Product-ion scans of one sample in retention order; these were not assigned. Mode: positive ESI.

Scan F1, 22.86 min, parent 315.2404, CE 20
315.240:100

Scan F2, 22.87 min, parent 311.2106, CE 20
311.207:100

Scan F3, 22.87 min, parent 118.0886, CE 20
118.092:100

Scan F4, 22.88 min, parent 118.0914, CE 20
118.090:100

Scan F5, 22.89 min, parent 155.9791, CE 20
98.979:100

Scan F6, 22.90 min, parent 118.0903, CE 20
118.090:100

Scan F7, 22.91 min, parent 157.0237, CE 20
98.979:100

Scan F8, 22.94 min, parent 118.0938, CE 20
118.092:100

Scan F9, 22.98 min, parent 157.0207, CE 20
98.979:100

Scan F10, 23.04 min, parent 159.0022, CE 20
98.979:100

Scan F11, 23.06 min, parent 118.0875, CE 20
118.090:100

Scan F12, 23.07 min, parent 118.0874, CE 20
118.092:100

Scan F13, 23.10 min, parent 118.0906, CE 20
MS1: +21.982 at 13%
118.090:100

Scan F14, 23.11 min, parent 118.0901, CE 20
118.090:100

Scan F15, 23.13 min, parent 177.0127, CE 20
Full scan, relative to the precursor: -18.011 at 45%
118.091:100

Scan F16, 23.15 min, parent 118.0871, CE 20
118.090:100

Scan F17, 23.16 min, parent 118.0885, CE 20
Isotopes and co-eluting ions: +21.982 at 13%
118.091:100

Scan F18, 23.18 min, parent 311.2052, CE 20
311.208:100

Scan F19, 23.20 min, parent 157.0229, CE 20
98.979:100

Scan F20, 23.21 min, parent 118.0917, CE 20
118.091:100

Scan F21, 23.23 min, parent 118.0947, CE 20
118.091:100

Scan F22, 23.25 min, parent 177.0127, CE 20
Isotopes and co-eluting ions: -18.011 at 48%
118.090:100

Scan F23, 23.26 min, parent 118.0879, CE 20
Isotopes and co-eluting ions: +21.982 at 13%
118.091:100

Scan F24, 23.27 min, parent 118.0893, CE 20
118.091:100

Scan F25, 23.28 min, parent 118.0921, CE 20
118.090:100

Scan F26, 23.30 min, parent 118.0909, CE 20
118.091:100

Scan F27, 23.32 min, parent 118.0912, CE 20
118.090:100

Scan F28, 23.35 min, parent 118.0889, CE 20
118.090:100

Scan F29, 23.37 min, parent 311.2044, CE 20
311.207:100

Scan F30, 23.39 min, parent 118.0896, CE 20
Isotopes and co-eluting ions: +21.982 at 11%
118.091:100

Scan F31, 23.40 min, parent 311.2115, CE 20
311.207:100

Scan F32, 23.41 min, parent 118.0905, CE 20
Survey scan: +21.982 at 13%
118.091:100

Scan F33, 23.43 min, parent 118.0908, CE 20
118.090:100

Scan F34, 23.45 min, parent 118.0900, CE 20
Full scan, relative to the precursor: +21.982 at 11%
118.091:100

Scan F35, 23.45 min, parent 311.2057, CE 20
311.205:100

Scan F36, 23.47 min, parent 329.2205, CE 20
329.218:100

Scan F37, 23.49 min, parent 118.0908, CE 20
118.090:100

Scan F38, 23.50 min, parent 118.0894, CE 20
118.091:100

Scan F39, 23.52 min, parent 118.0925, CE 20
118.091:100

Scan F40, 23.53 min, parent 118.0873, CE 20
118.091:100

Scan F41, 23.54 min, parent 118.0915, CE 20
118.091:100

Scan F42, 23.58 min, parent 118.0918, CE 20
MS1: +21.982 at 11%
118.091:100

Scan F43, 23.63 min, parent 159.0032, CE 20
98.979:100

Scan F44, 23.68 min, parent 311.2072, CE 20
311.205:100

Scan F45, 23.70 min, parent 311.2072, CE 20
311.206:100

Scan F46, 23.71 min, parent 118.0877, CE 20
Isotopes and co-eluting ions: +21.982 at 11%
118.091:100

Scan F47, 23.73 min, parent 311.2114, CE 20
311.208:100

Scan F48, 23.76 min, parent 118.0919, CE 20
118.090:100

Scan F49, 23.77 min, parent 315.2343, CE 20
315.237:100

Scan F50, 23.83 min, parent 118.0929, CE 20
118.090:100

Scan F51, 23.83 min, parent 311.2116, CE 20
311.207:100

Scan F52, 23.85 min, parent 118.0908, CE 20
118.091:100

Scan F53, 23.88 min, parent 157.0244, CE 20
98.980:100

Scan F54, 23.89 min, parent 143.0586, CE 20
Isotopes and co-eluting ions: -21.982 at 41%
83.025:100

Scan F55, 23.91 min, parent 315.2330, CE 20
315.239:100

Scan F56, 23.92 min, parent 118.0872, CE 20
118.090:100

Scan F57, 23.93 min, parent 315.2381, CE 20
315.238:100

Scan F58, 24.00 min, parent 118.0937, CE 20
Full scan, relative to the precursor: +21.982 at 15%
118.091:100

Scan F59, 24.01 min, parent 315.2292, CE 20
315.238:100

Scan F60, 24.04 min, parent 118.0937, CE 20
118.090:100

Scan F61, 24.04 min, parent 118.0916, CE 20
118.091:100

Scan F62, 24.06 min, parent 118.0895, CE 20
118.091:100

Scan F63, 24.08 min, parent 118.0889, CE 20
118.091:100

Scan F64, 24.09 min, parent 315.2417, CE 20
315.240:100

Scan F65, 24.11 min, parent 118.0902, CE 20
118.091:100

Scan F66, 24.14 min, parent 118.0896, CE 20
118.091:100

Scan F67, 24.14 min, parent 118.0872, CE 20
118.090:100

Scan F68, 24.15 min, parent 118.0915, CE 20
118.090:100

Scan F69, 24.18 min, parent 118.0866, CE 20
118.091:100

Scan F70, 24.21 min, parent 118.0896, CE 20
118.091:100

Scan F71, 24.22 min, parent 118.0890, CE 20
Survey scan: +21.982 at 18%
118.090:100

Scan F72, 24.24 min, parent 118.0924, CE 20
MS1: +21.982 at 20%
72.085:52|118.091:100

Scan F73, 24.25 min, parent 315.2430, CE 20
315.240:100

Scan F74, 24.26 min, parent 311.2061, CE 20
311.206:100

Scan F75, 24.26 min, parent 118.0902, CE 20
118.091:100

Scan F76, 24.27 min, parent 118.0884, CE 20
118.090:100

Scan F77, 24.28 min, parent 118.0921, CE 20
118.091:100

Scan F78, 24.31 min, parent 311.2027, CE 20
311.207:100

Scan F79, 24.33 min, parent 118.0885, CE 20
118.091:100

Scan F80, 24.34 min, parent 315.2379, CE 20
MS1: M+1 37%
315.240:100

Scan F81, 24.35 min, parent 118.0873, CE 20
118.091:100

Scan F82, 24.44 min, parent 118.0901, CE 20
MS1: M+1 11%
118.091:100

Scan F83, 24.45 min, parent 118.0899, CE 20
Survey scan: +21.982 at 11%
118.092:100

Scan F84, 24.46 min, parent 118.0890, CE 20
118.090:100

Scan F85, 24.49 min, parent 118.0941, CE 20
118.090:100

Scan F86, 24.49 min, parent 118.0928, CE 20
118.091:100

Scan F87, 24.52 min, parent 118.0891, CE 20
118.090:100

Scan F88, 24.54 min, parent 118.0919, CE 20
118.091:100

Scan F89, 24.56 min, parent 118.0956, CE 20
118.090:100

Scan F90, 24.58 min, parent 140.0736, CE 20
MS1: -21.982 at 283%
83.025:100

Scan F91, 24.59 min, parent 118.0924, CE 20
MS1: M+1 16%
118.091:100

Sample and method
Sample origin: Homo sapiens
Acquired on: Bruker Impact II QqTOF
Study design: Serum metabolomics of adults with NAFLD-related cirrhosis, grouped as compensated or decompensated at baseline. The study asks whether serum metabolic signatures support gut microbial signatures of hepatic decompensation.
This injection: material: serum; clinical group: decompensated NAFLD-related cirrhosis; method: HILIC; SeQuant ZIC-pHILIC Column; Bruker Impact II QqTOF; chromatography: HILIC; SeQuant ZIC-pHILIC Column
Title: Cirrhosis-related metabolomics study
